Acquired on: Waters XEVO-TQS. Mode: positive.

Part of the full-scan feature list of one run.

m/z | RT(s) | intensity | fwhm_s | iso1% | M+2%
457.756 | 785 | 1.3e8 | 32 | - | -
458.764 | 785 | 1.2e8 | 34 | 70 | -
459.394 | 785 | 9.0e7 | 28 | - | -
459.457 | 785 | 8.7e7 | 32 | - | -
459.520 | 785 | 8.6e7 | 34 | - | -
457.693 | 785 | 6.8e7 | 22 | - | -
459.898 | 785 | 2.1e7 | 26 | - | -
388.003 | 785 | 2.0e7 | 46 | - | -
387.877 | 785 | 2.0e7 | 42 | - | -
240.356 | 785 | 2.0e7 | 84 | - | -
240.041 | 785 | 2.0e7 | 82 | - | -
388.066 | 785 | 1.9e7 | 50 | - | -
460.024 | 785 | 1.9e7 | 26 | - | -
240.482 | 785 | 1.8e7 | 76 | 25 | -
239.915 | 785 | 1.8e7 | 74 | - | -
457.630 | 785 | 1.7e7 | 30 | - | -
387.751 | 785 | 1.5e7 | 44 | - | -
268.274 | 785 | 1.3e7 | 54 | - | -
268.400 | 785 | 1.1e7 | 70 | - | -
267.769 | 785 | 1.0e7 | 56 | - | -
387.688 | 785 | 9.7e6 | 70 | - | -
268.526 | 785 | 9.2e6 | 64 | - | -
346.099 | 785 | 8.2e6 | 84 | - | -
90.986 | 785 | 8.2e6 | 88 | - | -
402.181 | 785 | 8.2e6 | 76 | - | -
91.301 | 785 | 7.4e6 | 68 | - | -
402.055 | 785 | 7.3e6 | 80 | - | -
345.847 | 785 | 7.1e6 | 58 | - | -
374.455 | 785 | 7.0e6 | 54 | - | -
345.910 | 785 | 6.9e6 | 68 | - | -
389.452 | 785 | 6.8e6 | 34 | - | -
389.515 | 785 | 6.5e6 | 42 | - | -
335.450 | 785 | 5.9e6 | 62 | - | -
363.050 | 785 | 5.6e6 | 24 | - | -
366.453 | 785 | 5.6e6 | 18 | - | -
366.390 | 785 | 5.5e6 | 18 | - | -
401.866 | 785 | 5.5e6 | 56 | - | -
374.014 | 785 | 5.4e6 | 54 | - | -
485.984 | 787 | 1.3e8 | 26 | 50 | -
485.921 | 787 | 1.3e8 | 24 | - | -
485.858 | 787 | 1.3e8 | 24 | - | -
303.627 | 787 | 8.6e7 | 60 | - | -
240.230 | 787 | 2.2e7 | 82 | - | -
388.381 | 787 | 2.1e7 | 44 | 29 | -
240.419 | 787 | 1.9e7 | 80 | - | -
459.961 | 787 | 1.7e7 | 32 | - | -
488.000 | 787 | 1.6e7 | 26 | - | -
303.564 | 787 | 1.4e7 | 58 | - | -
306.021 | 787 | 7.5e6 | 84 | - | -
240.608 | 787 | 7.5e6 | 82 | - | -
402.118 | 787 | 6.8e6 | 66 | 81 | -
374.329 | 787 | 6.6e6 | 50 | - | -
335.387 | 787 | 5.5e6 | 64 | - | -
373.825 | 787 | 5.0e6 | 34 | - | -
363.554 | 787 | 4.7e6 | 16 | - | -
485.795 | 789 | 1.1e8 | 22 | - | -
485.732 | 789 | 7.2e7 | 20 | - | -
487.496 | 789 | 6.8e7 | 24 | 22 | -
388.444 | 789 | 2.2e7 | 48 | 31 | -
388.318 | 789 | 2.1e7 | 44 | 30 | -
388.255 | 789 | 2.1e7 | 44 | 35 | -
388.192 | 789 | 2.1e7 | 48 | 49 | -
388.129 | 789 | 2.1e7 | 46 | 57 | -
485.669 | 789 | 2.1e7 | 34 | - | -
388.507 | 789 | 1.9e7 | 54 | 31 | -
387.940 | 789 | 1.8e7 | 44 | - | -
388.570 | 789 | 1.6e7 | 46 | - | -
387.814 | 789 | 1.5e7 | 48 | - | -
325.997 | 789 | 1.1e7 | 74 | - | -
91.112 | 789 | 9.5e6 | 74 | - | -
402.370 | 789 | 7.5e6 | 70 | - | -
306.399 | 789 | 7.1e6 | 82 | - | -
402.559 | 789 | 6.8e6 | 58 | - | -
389.389 | 789 | 6.7e6 | 36 | - | -
335.261 | 789 | 6.6e6 | 70 | - | -
374.077 | 789 | 6.4e6 | 42 | - | -
335.135 | 789 | 6.1e6 | 54 | - | -
374.140 | 789 | 5.9e6 | 48 | - | -
389.326 | 789 | 5.6e6 | 52 | - | -
347.927 | 789 | 5.2e6 | 56 | - | -
374.581 | 789 | 5.2e6 | 22 | - | -
366.642 | 789 | 5.0e6 | 18 | - | -
363.113 | 789 | 4.8e6 | 46 | - | -
333.748 | 791 | 9.9e7 | 70 | - | -
333.811 | 791 | 7.3e7 | 70 | - | -
333.874 | 791 | 6.6e7 | 72 | - | -
334.378 | 791 | 6.2e7 | 68 | - | -
334.000 | 791 | 5.6e7 | 70 | - | -
331.543 | 791 | 2.5e7 | 74 | - | -
240.545 | 791 | 1.3e7 | 66 | 35 | -
346.162 | 791 | 8.5e6 | 64 | 50 | -
346.225 | 791 | 8.4e6 | 70 | - | -
90.860 | 791 | 7.7e6 | 76 | - | -
346.351 | 791 | 7.5e6 | 70 | - | -
401.803 | 791 | 6.2e6 | 46 | - | -
374.203 | 791 | 6.2e6 | 42 | - | -
348.305 | 791 | 6.0e6 | 54 | - | -
373.888 | 791 | 5.9e6 | 28 | - | -
402.685 | 791 | 5.8e6 | 24 | - | -
348.116 | 791 | 5.6e6 | 56 | - | -
